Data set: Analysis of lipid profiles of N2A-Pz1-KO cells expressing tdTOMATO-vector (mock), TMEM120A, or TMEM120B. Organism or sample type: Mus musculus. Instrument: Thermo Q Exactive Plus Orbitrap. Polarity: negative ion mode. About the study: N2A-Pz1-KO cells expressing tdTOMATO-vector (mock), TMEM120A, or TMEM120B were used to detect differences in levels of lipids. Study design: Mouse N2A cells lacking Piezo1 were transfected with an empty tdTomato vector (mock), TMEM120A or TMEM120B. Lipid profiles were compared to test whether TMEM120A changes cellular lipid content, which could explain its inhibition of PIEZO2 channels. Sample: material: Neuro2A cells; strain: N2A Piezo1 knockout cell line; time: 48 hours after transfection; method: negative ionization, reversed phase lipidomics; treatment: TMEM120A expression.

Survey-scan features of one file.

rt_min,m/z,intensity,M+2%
12.26,365.2670,3.4e7,2
12.26,447.2700,3.1e6,-
12.26,325.3108,2.1e6,-
12.26,218.0314,2.0e6,-
12.26,329.2695,1.3e6,-
12.26,321.2376,1.3e6,-
12.26,325.1839,9.8e5,-
12.26,320.2441,8.6e5,-
12.26,381.2410,7.6e5,-
12.26,529.2730,6.0e5,-
12.26,351.2515,5.5e5,-
12.26,405.3009,4.3e5,-
12.27,807.5045,8.2e5,-
12.27,458.2956,6.0e5,-
12.28,895.7751,6.6e5,-
12.28,339.1995,6.0e5,-
12.29,283.1103,9.2e5,-
12.31,283.2135,5.5e5,-
12.32,719.4876,1.2e6,-
12.32,423.2589,5.6e5,-
12.33,819.5194,1.3e6,25
12.34,593.5510,2.0e6,11
12.35,615.5333,6.4e5,-
12.36,835.5262,4.1e5,-
12.37,345.2879,4.4e5,-
12.38,732.4826,8.7e5,-
12.38,309.2797,4.2e7,-
12.38,391.2827,2.3e6,-
12.38,771.5203,6.3e5,12
12.40,858.5250,1.2e6,-
12.40,743.5988,6.7e5,16
12.41,833.5195,2.4e6,-
12.41,371.2971,1.2e6,-
12.41,311.2865,9.1e5,-
12.42,405.2675,5.7e5,-
12.43,857.5215,2.3e6,-
12.44,519.3475,1.2e6,-
12.45,415.3042,1.2e6,-
12.45,414.3078,5.2e5,-
12.46,459.3265,3.8e6,7
12.46,828.5635,1.0e6,-
12.47,907.5365,4.5e5,-
12.48,619.4344,1.3e6,-
12.48,203.0325,1.0e6,-
12.50,758.4999,6.7e5,-
12.50,965.5409,6.4e5,-
12.51,883.5367,7.6e6,-
12.51,223.0199,7.2e5,-
12.51,733.5507,1.1e6,11
12.51,339.3265,6.1e5,-
12.52,966.5443,4.3e5,-
12.56,346.2849,4.7e5,-
12.57,740.5467,4.0e6,11
12.57,822.5523,6.1e5,-
12.58,335.2953,3.6e6,3
12.58,635.4526,1.7e6,11
12.59,736.5139,4.4e6,13
12.60,809.5196,6.5e5,-
12.60,818.5178,5.9e5,-
12.62,666.4710,1.0e6,-
12.62,645.4497,5.5e5,-
12.63,297.2796,2.4e6,-
12.64,855.5401,7.1e5,16
12.64,223.0199,6.4e5,-
12.65,773.5357,8.6e6,13
12.66,843.5425,6.1e5,10
12.68,860.5407,9.0e5,-
12.70,759.5681,1.9e6,-
12.70,227.0539,4.5e5,-
12.70,859.5374,1.8e6,-
12.71,835.5349,7.3e6,14
12.71,721.5032,6.7e5,-
12.71,323.2953,5.7e5,-
12.71,917.5389,5.6e5,17
12.71,564.4033,4.3e5,-
12.74,869.5576,1.0e6,17
12.78,943.5569,1.2e6,20
12.79,861.5528,2.1e7,15
12.79,747.5185,7.6e6,9
12.79,762.5319,4.4e6,13
12.79,829.5226,5.3e5,12
12.79,844.5340,4.2e5,-
12.80,782.4973,9.5e5,-
12.80,520.3508,5.4e5,-
12.82,760.5156,7.7e6,-
12.83,519.3474,1.4e6,-
12.83,909.5517,1.3e6,-
12.83,799.5511,7.2e5,-
12.83,666.5090,5.2e5,-
12.86,967.5564,1.7e6,-
12.87,885.5523,3.0e7,-
12.93,353.3422,6.8e5,-
12.93,873.5527,5.6e5,-
12.94,834.5302,5.7e6,-
12.94,808.5141,4.7e5,-
12.95,311.2954,3.4e7,2
12.95,373.3128,1.6e6,-
12.95,416.3234,4.2e5,50
12.96,911.5677,1.8e6,-
12.96,417.3199,9.3e5,-
12.96,856.5143,6.8e5,-
12.96,786.5309,4.2e6,-
12.96,810.5307,2.0e6,-
12.96,821.5561,5.7e5,16
12.97,647.4654,3.1e6,9
12.97,393.2984,9.7e5,-
12.97,365.3422,7.3e5,-
12.97,849.5527,4.5e5,-
13.02,674.4861,7.2e5,-
13.02,368.3612,4.7e5,-
13.03,836.5484,4.4e6,-
13.05,367.3578,1.9e6,-
13.05,673.4827,1.6e6,-
13.05,843.5878,1.6e6,17
13.05,847.5740,6.2e5,-
13.05,737.5375,4.3e5,-
13.07,761.5838,2.0e7,12
13.07,337.3110,9.9e6,3
13.07,801.5667,1.7e6,-
13.08,746.5347,6.3e5,-
13.08,876.5717,5.3e5,-
13.08,399.3285,4.3e5,-
13.09,871.5732,1.7e6,-
13.10,875.5682,9.3e5,-
13.12,887.5677,1.4e7,-
13.12,749.5368,7.5e5,22
13.12,945.5725,6.0e5,18
13.12,969.5722,5.4e5,-
13.13,764.5469,1.9e7,11
13.13,863.5683,1.8e7,-
13.13,846.5508,1.3e6,10
13.15,865.5747,2.6e6,-
13.15,812.5465,2.0e6,-
13.15,824.6033,1.3e6,14
13.16,699.4980,8.5e5,-
13.18,796.6549,2.0e6,15
13.18,363.3265,1.3e6,5
13.18,723.4978,7.3e5,13
13.19,913.5832,1.1e6,-
13.20,758.5815,8.2e5,-
13.20,787.5992,5.8e5,-
13.21,381.3735,6.3e5,-
13.21,736.4928,5.7e5,-
13.22,775.5517,4.2e6,11
13.23,788.5467,1.9e7,-
13.23,568.4944,1.1e6,7
13.25,325.3109,1.7e6,3
13.26,838.5640,2.1e6,-
13.28,872.5656,1.9e6,-
13.28,852.5791,5.7e5,-
13.31,790.5617,4.0e7,12
13.31,889.5834,1.0e7,-
13.31,873.5694,1.0e6,-
13.31,850.6211,7.3e5,-
13.33,852.2957,8.1e5,-
13.33,265.1477,6.7e5,-
13.33,793.5366,5.0e5,-
13.33,766.5185,4.9e5,-
13.34,790.2791,1.1e7,6
13.34,793.2531,5.1e5,-
13.34,768.2314,4.5e5,-
13.35,862.3374,4.7e5,-
13.36,766.2350,1.6e6,-
13.36,778.5627,7.9e5,-
13.37,594.5098,1.9e6,-
13.39,898.5811,1.1e6,19
13.39,819.5861,5.8e5,-
13.42,816.5772,2.0e7,-
13.42,779.5662,4.4e5,-
13.45,750.5680,4.1e6,-
13.45,675.4984,1.3e6,-
13.45,849.5893,8.4e5,-
13.45,597.4843,8.3e5,8
13.45,570.4656,6.2e5,35
13.45,725.5136,4.6e5,-
13.45,585.4844,4.3e5,-
13.46,840.5794,3.4e6,-
13.46,688.4934,2.6e6,-
13.46,814.5618,2.6e6,-
13.47,811.6213,7.8e6,13
13.47,775.5711,8.5e5,-
13.47,810.6152,5.3e5,-
13.47,852.2726,4.7e5,-
13.47,203.0325,1.1e6,-
13.48,866.5947,2.9e6,-
13.48,802.5610,1.0e6,-
13.48,915.5990,8.0e5,-
13.48,582.5100,7.5e5,-
13.49,714.5087,7.5e6,9
13.49,762.5102,3.7e6,-
13.49,804.5776,2.9e6,14
13.49,774.5677,1.9e6,-
13.49,689.4968,1.1e6,-
13.49,325.1841,8.8e5,-
13.49,702.5179,8.1e5,-
13.49,875.6047,5.7e5,17
13.49,536.3561,5.2e5,-
13.49,752.5744,5.1e5,-
13.50,738.5084,8.1e6,11
13.50,891.5987,2.4e6,15
13.50,265.1477,1.4e6,7
13.50,501.4156,7.7e5,-
13.50,798.5671,5.1e5,-
13.51,465.3310,8.3e5,40
13.51,722.5137,7.5e5,12
13.52,860.3582,1.4e6,8
13.52,489.3753,9.5e5,-
13.53,788.5260,3.6e6,-
13.53,718.3155,2.4e6,6
13.53,701.5137,1.8e6,-
13.53,709.5528,1.1e6,13
13.53,421.3296,5.5e5,-
13.53,842.5950,4.8e6,-
13.54,339.3265,1.4e7,3
13.54,789.6146,2.9e6,14
13.55,776.5834,8.8e6,12
13.55,858.5873,4.1e5,-
13.56,764.5259,1.0e7,12
13.56,866.2291,1.1e6,27
13.57,831.5961,7.8e5,-
13.57,803.5825,4.2e5,-
13.59,874.5817,8.6e5,14
13.59,893.2475,7.2e5,-
13.60,792.5778,2.1e7,12
13.60,365.3422,7.6e6,3
13.60,852.6365,5.6e6,15
13.60,890.2730,4.5e6,7
13.60,830.5923,1.4e6,-
13.60,917.6146,6.8e5,19
13.60,762.9647,9.6e5,-
13.60,395.3892,6.6e5,-
13.60,727.5290,4.4e5,-
13.66,802.5987,2.6e6,-
13.66,599.4999,2.1e6,7
13.66,880.6098,6.5e5,-
13.66,900.5968,1.8e6,15
13.66,203.0325,6.4e5,-
13.68,572.4812,1.8e6,34
13.68,821.5681,5.4e5,-
13.69,879.6550,9.1e5,-
13.69,794.5498,5.1e5,-
13.70,818.5926,6.8e7,14
13.70,407.3892,9.8e5,-
13.70,658.5411,6.4e5,16
13.71,596.5254,1.8e7,8
13.71,826.5974,8.3e5,-
13.72,409.4047,2.1e6,5
13.72,878.6517,1.6e6,-
13.72,536.5043,5.2e5,-
13.72,408.3924,4.5e5,-
13.73,880.3263,7.9e6,-
13.73,740.5240,6.2e6,11
13.73,1175.7776,8.8e5,36
13.73,752.5257,5.7e5,-
13.74,748.5310,3.5e6,11
13.74,674.5141,2.3e6,11
13.74,804.2947,1.2e6,-
13.74,726.5347,1.1e6,-
13.74,690.5089,1.0e6,13
13.74,728.5233,7.3e5,-
13.75,391.3578,4.6e5,-
13.76,818.3098,2.0e8,6
13.76,881.3297,3.0e6,4
13.76,312.2906,2.1e6,-
13.76,1014.5296,5.5e5,-
13.77,724.5291,1.0e7,-
13.77,821.3170,1.7e6,-
13.78,904.6660,4.2e5,-
13.79,523.0202,7.2e5,-
13.79,852.6151,6.0e5,-
13.79,725.5325,4.7e6,-
13.79,847.6195,1.0e6,-
13.79,622.5415,6.7e5,14
13.80,716.5242,3.8e7,10
13.80,844.6101,3.3e7,-
13.80,794.2658,2.7e7,32
13.80,821.2836,5.8e6,6
13.80,700.5296,4.1e6,11
13.80,353.3421,2.9e6,6
13.80,325.1840,1.6e6,-
13.80,339.1995,1.1e6,-
13.80,774.5462,1.0e6,-
13.80,423.4204,8.6e5,-
13.80,1042.5605,5.0e5,-
13.81,313.2939,4.2e5,-
13.82,750.5468,6.1e6,13
13.82,379.3578,4.3e5,-
13.83,846.6165,4.6e6,-
13.83,868.6101,2.4e6,-
13.84,742.5395,3.1e7,11
13.84,297.1527,8.3e5,-
13.85,790.5412,1.6e7,11
13.85,926.6123,6.7e5,-
13.86,311.1684,1.8e6,-
13.86,828.6129,8.7e5,18
13.86,769.5497,7.9e5,-
13.86,745.5485,7.1e5,-
13.87,766.5413,3.6e7,-
13.87,265.1477,1.8e6,-
13.87,894.6258,7.8e5,-
13.88,778.5988,8.9e6,-
13.90,832.6080,2.1e6,-
13.90,895.6291,5.0e5,-
13.91,780.6053,1.1e6,-
13.92,848.5455,4.4e5,-
13.92,595.5414,7.4e5,-
13.93,487.3788,9.1e5,-
13.93,754.5415,5.3e5,-
13.94,676.5300,1.1e6,11
13.94,790.5986,6.9e5,-
13.95,792.5573,7.4e6,15
13.95,894.2598,5.9e6,31
13.95,312.2906,8.2e5,-
13.95,886.6178,8.0e5,-
13.96,804.6141,2.8e7,14
13.96,918.3037,2.7e7,-
13.96,870.6259,2.4e6,-
13.96,817.6455,1.3e6,-
13.96,858.6255,9.2e5,-
13.97,730.5395,9.4e5,12
13.98,921.2781,2.2e6,7
13.98,920.3101,2.0e6,-
13.98,980.3208,1.4e6,-
13.98,897.2601,6.7e5,-
13.98,790.5615,4.5e5,-
13.99,820.6089,6.4e6,14
13.99,726.5454,2.3e6,-
13.99,818.6475,7.9e5,-
13.99,559.4972,4.9e5,37
14.00,880.6673,1.6e6,18
14.02,830.6291,6.8e6,14
14.02,583.5415,4.4e6,8
14.03,367.3578,2.5e7,3
14.03,702.5452,1.0e7,9
14.03,586.5160,4.2e5,-
14.04,854.6306,6.4e5,-
14.06,843.6632,7.1e5,-
14.06,449.3609,4.7e5,-
14.07,393.3735,2.9e6,-
14.07,539.5151,1.2e6,-
14.07,718.5409,4.1e5,13
14.08,846.6261,3.6e7,15
14.09,776.5620,1.1e6,8
14.10,768.5573,5.3e6,12
14.10,624.5572,2.5e6,11
14.10,928.6276,1.0e6,-
14.10,394.3768,8.1e5,-
14.10,437.4361,5.3e5,-
14.12,929.6311,6.6e5,-
14.13,752.5623,3.8e6,14
14.13,1018.2981,1.3e6,-
14.13,869.6782,7.1e5,-
14.13,818.6294,6.3e5,-
14.13,449.4361,5.6e5,-
14.14,728.5608,3.9e6,13
14.14,906.6825,4.9e5,-
14.14,849.6016,4.5e5,-
14.15,744.5553,1.9e7,12
14.15,908.6408,5.1e5,-
14.15,896.6412,4.3e5,-
14.17,846.3431,1.3e6,8
14.17,599.4889,6.5e5,-
14.18,451.4518,1.1e6,-
14.18,826.5594,4.3e5,-
14.21,872.6413,8.2e6,-
14.21,794.5727,2.3e6,-
14.22,650.5726,7.6e5,16
14.24,382.3769,4.3e5,-
14.24,856.6469,4.8e5,-
14.24,772.5786,4.2e5,-
14.25,625.5049,1.5e6,10
14.25,778.5776,1.0e6,-
14.28,806.6300,7.8e6,13
14.28,770.5731,3.2e6,-
14.29,381.3736,1.5e6,-
14.30,860.6417,6.1e5,-
14.30,898.6569,5.6e5,-
14.30,675.5219,4.7e5,-
14.32,651.5203,1.8e6,10
14.33,832.6450,1.5e7,14
14.33,623.5733,1.1e6,-
14.34,754.5785,1.6e6,-
14.34,846.6816,1.2e6,6
14.35,914.6489,6.7e5,-
14.35,842.6761,5.2e5,-
14.36,835.6540,4.5e5,-
14.36,845.6786,2.2e6,-
14.37,730.5763,8.8e6,11
14.37,646.5643,1.1e6,11
14.39,796.5887,6.7e5,16
14.42,858.6627,1.3e6,-
14.42,780.5935,5.5e5,-
14.43,874.6571,5.8e6,17
14.43,871.6939,4.1e6,-
14.43,701.5373,1.2e6,-
14.43,677.5377,8.3e5,-
14.43,567.5469,4.7e5,-
14.43,572.4319,4.7e5,9
14.44,687.5794,1.3e6,-
14.44,757.5971,8.6e5,-
